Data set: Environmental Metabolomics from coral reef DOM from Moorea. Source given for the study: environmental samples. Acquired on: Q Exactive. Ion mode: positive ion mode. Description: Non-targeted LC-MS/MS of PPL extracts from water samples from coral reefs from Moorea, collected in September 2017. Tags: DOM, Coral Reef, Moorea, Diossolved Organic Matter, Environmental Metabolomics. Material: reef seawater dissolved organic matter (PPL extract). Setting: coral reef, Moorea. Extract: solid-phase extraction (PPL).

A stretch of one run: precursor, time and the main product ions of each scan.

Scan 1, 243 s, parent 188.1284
strong (>30%): 107.086 125.096 170.118
medium (5-30%): 79.055 83.086 97.101 124.112 135.081 142.123 152.107 153.091
weak (<5%): 81.070 86.060 93.070 100.112 109.101 171.102

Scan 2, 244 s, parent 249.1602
strong (>30%): 231.150 249.161
medium (5-30%): 155.070 203.156
weak (<5%): 81.070 91.055 93.070 95.049 105.070 109.065 119.086 121.065 131.086 133.102 143.086 145.101 147.081 149.061 157.102 158.061 159.117 161.096 175.111 176.107 186.092 188.132 189.090 199.097 203.104 204.103 204.138 216.126 217.098 227.105 231.103 232.096

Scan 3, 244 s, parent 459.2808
strong (>30%): 89.060 133.086
medium (5-30%): 87.044 177.112 212.119
weak (<5%): 447.347

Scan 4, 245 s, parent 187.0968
strong (>30%): 85.065 103.039 113.060 187.098
medium (5-30%): 81.070 88.022 95.049 95.086 109.065 123.044 123.080 127.076 131.071 137.060
weak (<5%): 75.044 79.054 83.049 83.086 85.028 91.054 97.065 99.080 105.070 109.101 110.069 111.044 111.081 127.039 131.086 137.096 141.092 151.076 155.071 159.081 159.117 169.087

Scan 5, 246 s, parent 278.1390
strong (>30%): 246.113
medium (5-30%): 228.102 278.139
weak (<5%): 218.118

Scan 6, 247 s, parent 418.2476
strong (>30%): 77.006 95.016 145.068 147.047
medium (5-30%): 121.032 165.058 189.094 191.074 235.100 365.200
weak (<5%): 89.060 117.091 118.032 119.016 233.121 277.147

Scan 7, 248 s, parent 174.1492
strong (>30%): 81.070 93.070 97.101 121.101 139.112
medium (5-30%): 79.055 83.049 86.060 95.086 97.065 100.076 100.112 111.117 114.128 156.139 174.149
weak (<5%): 83.086 114.092 157.123

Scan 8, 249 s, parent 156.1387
strong (>30%): 81.070 97.065 97.101 100.076 121.101 139.112 156.139
medium (5-30%): 79.055 83.049 84.081 86.060 93.070 95.086 96.045 96.053 110.060 111.117 114.055 114.092 114.128 124.048 124.076 128.107 138.092 139.076
weak (<5%): 83.086 98.096 110.105 111.081 128.071 138.055 138.101

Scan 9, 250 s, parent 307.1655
strong (>30%): 289.155 307.166
medium (5-30%): 229.136 261.160 275.139 289.118
weak (<5%): 85.065 95.049 99.044 105.070 107.086 109.065 119.086 123.081 131.086 133.101 135.081 145.101 147.081 157.102 159.080 159.117 161.097 171.117 173.096 187.111 201.089 201.126 215.106 243.136 247.107 257.129 261.112 265.119 274.131 275.103

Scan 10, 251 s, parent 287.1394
strong (>30%): 198.128 270.113 287.139
medium (5-30%): 183.104 198.092 211.100 224.108 226.124 241.135 242.118 243.150 252.103 269.129
weak (<5%): 93.070 95.050 107.086 119.086 123.081 135.081 163.076 167.071 170.097 177.091 181.089 181.100 186.128 191.071 191.107 196.112 209.081 214.126 223.096 226.090 255.087 255.113 259.145

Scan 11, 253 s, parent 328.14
strong (>30%): 140.107 293.102 293.138 296.112 310.128 311.112 328.140
medium (5-30%): 84.081 85.029 107.086 119.086 153.018 161.096 171.029 177.092 201.091 205.087 219.102 222.112 229.122 236.091 247.096 247.134 250.108 254.103 264.126 265.107 268.119 275.091 275.128 278.103 282.135 292.118 310.165 310.271 311.149

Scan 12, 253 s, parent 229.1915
strong (>30%): 100.112 156.139 173.165 229.192
medium (5-30%): 117.139 123.081 125.096 151.076 169.087 211.181
weak (<5%): 81.070 83.086 86.060 93.070 95.049 95.086 97.065 99.044 105.071 107.086 109.065 119.086 121.101 133.065 133.101 137.060 137.096 155.071 165.091 167.107 179.071 183.102 193.086 197.080 199.133 211.097

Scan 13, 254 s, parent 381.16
strong (>30%): 201.091 215.107 227.107 243.101 257.091 257.118 271.133 299.128 303.127 317.107 317.143 331.127 335.151 345.136 349.140 363.108 363.150 364.142 381.160
medium (5-30%): 109.065 147.081 157.102 159.081 161.096 171.117 173.096 185.097 187.112 189.092 203.106 229.086 229.122 253.123 271.095 285.113 327.123

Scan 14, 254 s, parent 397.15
strong (>30%): 83.049 95.049 109.065 149.060 159.081 171.117 173.097 185.097 189.091 199.112 203.107 213.092 215.107 227.107 229.124 231.103 241.123 245.119 255.101 259.096 269.118 271.133 273.113 287.129 301.109 315.123 319.121 333.135 337.130 343.119 351.149 361.129 361.170 365.132 379.139 380.133

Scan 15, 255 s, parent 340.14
strong (>30%): 248.092 266.103 308.113 340.141
medium (5-30%): 162.091 166.123 188.107 206.082 220.098 234.113 259.133 262.107 276.125 277.106 280.118 287.128 290.103 294.133 304.119 305.103 305.139 308.155 322.130 322.166 323.115 323.151
weak (<5%): 124.076 173.081 173.097 189.092 208.120 217.123 244.100 278.885 322.203 322.278

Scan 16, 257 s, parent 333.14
strong (>30%): 301.118
medium (5-30%): 270.100 283.108 333.144
weak (<5%): 227.118 255.113 272.116 273.124

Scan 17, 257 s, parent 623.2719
strong (>30%): 289.155 317.114 623.275
medium (5-30%): 89.060 240.125 241.135 243.114 257.093 277.121 287.140 299.103 305.150 605.265
weak (<5%): 86.097 87.045 95.049 107.086 124.076 133.086 161.097 193.087 245.093 249.124 257.130 270.206 271.110 271.147 273.126 273.162 289.123 291.136 333.145 587.257

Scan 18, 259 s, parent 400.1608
strong (>30%): 86.097 262.108 318.098 319.118 336.109 337.128 347.113 347.150 350.124 365.123 365.162 368.134 383.130
medium (5-30%): 108.081 117.055 204.102 215.107 231.102 245.118 246.113 257.117 259.097 273.113 287.092 291.123 301.107 301.144 305.102 319.155 322.130 323.113 329.102 329.139 382.150 383.172 400.155

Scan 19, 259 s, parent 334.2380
strong (>30%): 334.239
medium (5-30%): 175.088 193.086 221.093 235.096 239.092 253.107 263.128 267.087 271.118 281.102 281.139 299.113 299.148 316.160
weak (<5%): 83.049 86.097 93.070 99.044 107.086 109.065 119.086 121.065 123.081 151.076 175.075 181.086 207.101 211.097 225.112 249.076 267.123 285.096 316.121 316.223 317.157

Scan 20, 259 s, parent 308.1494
strong (>30%): 290.139 308.149
medium (5-30%): 230.118 258.112 262.144 276.123
weak (<5%): 188.107 202.123 216.102

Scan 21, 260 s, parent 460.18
strong (>30%): 95.049 117.055 215.107 231.100 243.102 257.118 259.097 271.097 273.112 283.096 291.123 301.107 305.101 319.119 329.103 333.133 337.128 343.118 347.113 361.128 365.123 375.106 379.139 389.118 389.161 393.115 397.151 407.130 425.144 443.155 447.347
medium (5-30%): 109.065 173.097 285.112 287.129 411.131

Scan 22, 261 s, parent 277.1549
strong (>30%): 232.134 277.155
medium (5-30%): 120.081 130.086 147.117 161.133 176.144 189.128 190.123 204.139
weak (<5%): 83.049 93.070 107.086 109.065 119.086 121.065 133.101 135.081 147.081 148.076 150.092 159.117 161.096 162.092 162.128 163.112 187.112 245.129 259.141

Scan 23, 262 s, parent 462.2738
strong (>30%): 95.016 147.047
medium (5-30%): 77.006 121.032 145.068 165.058 189.094 191.074
weak (<5%): 235.100 409.226

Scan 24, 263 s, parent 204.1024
strong (>30%): 130.065 204.102
medium (5-30%): 75.044
weak (<5%): 158.060 173.084

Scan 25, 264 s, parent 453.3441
strong (>30%): 114.092 209.165 322.249 435.334 453.344
medium (5-30%): 96.081 113.108 226.192 227.176 228.160 340.261
weak (<5%): 208.181 321.265 339.276

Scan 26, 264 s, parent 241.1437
strong (>30%): 101.023 123.117 223.133 241.144
medium (5-30%): 81.070 85.029 91.054 93.070 107.086 109.065 121.065 121.101 123.081 125.096 131.086 135.081 139.112 149.060 159.081 163.112 165.091 167.071 205.123
weak (<5%): 95.086 119.086 137.097 139.076 147.081 149.096 163.076 164.071 167.107 177.091 181.087 181.122 195.102

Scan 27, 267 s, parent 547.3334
strong (>30%): 89.060 133.086
medium (5-30%): 87.044 177.112
weak (<5%): 131.071 447.349

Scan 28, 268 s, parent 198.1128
strong (>30%): 138.092 166.087
medium (5-30%): 138.055 166.050
weak (<5%): 83.049 95.086 198.112

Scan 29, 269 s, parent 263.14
strong (>30%): 199.087 214.110 245.129 263.139
medium (5-30%): 124.076 157.101 162.079 171.092 173.071 197.108 213.103 220.072 230.105
weak (<5%): 105.070 107.086 111.044 119.086 135.080 143.086 145.102 159.117 161.096 163.076 171.115 175.112 185.133 186.078 189.092 199.147 203.105 215.082 215.118 217.084 217.124 235.145 246.113

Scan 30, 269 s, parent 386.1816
strong (>30%): 224.092 287.128 305.138 333.134 351.107 351.145 369.156
medium (5-30%): 164.070 173.096 185.097 189.091 201.091 203.107 213.093 219.102 227.108 231.103 241.122 245.118 259.096 259.134 263.127 269.118 273.113 277.141 291.087 291.123 305.103 315.123 319.118 323.113 323.149 333.097 337.130 368.175 369.117

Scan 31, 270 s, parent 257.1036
strong (>30%): 186.103 257.104
medium (5-30%): 214.098 239.119
weak (<5%): 81.070 83.050 91.054 93.070 95.049 105.070 107.086 109.065 109.101 119.086 121.102 123.080 133.101 135.081 137.060 137.096 147.081 151.076 159.092 161.060 161.096 165.055 165.091 179.071 179.107 193.086 193.123 197.081 207.101 211.094 221.118 239.092

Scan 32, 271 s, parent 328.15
strong (>30%): 149.071 191.082
medium (5-30%): 219.077 251.103 293.138 296.113
weak (<5%): 247.133 250.107 265.108 275.128 278.103 293.102 310.129 311.113 311.149

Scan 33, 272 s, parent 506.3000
strong (>30%): 95.016 147.047
medium (5-30%): 77.006 121.032 145.068 165.058 189.094 191.074 235.100
weak (<5%): 453.252

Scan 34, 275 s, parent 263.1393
strong (>30%): 263.140
medium (5-30%): 152.071 204.102 245.128
weak (<5%): 79.055 81.070 91.054 95.049 96.081 105.070 109.065 110.060 114.092 119.086 124.076 131.086 133.101 143.085 145.101 147.081 157.102 161.096 171.117 175.076 175.112 185.095 189.091 199.112 203.033 203.071 203.105 217.121 218.118 219.151 231.115 231.151

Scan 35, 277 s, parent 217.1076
strong (>30%): 111.044 155.071 173.081 217.108
medium (5-30%): 83.049 89.060 101.060 127.076 129.055 199.097
weak (<5%): 83.086 85.065 87.044 89.024 93.070 95.086 97.065 111.081 113.060 119.086 121.065 121.101 125.060 131.086 139.076 143.071 143.085 149.060 157.086 157.102 161.060 167.071 171.080 171.117 175.075 185.082

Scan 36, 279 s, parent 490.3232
strong (>30%): 89.060 103.076 133.086 147.102
medium (5-30%): 87.044 177.113 447.349 473.297
weak (<5%): 95.049 109.065 117.092 131.070 221.139 437.138 455.155

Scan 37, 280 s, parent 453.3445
strong (>30%): 435.334 453.345
medium (5-30%): 100.112 182.155 209.165 210.149 226.192 336.230
weak (<5%): 83.086 95.050 109.065 111.044 128.071 139.087 169.102 201.092 213.092 213.129 228.160 241.124 269.118 283.134 297.113 311.129 325.144 326.281 329.140 357.137 371.151 389.165 399.145 417.151 421.158 435.170 436.165 447.347

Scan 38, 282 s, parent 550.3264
strong (>30%): 95.016 147.047
medium (5-30%): 77.006 121.032 145.068 165.058 189.094 191.074 235.100
weak (<5%): 89.060 117.091 497.278

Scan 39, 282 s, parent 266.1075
strong (>30%): 182.050 266.107
medium (5-30%): 231.070 248.097
weak (<5%): 134.046 194.050

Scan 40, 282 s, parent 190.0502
strong (>30%): 149.045 167.056 169.035 190.050
medium (5-30%): 151.024
weak (<5%): 172.040 172.992
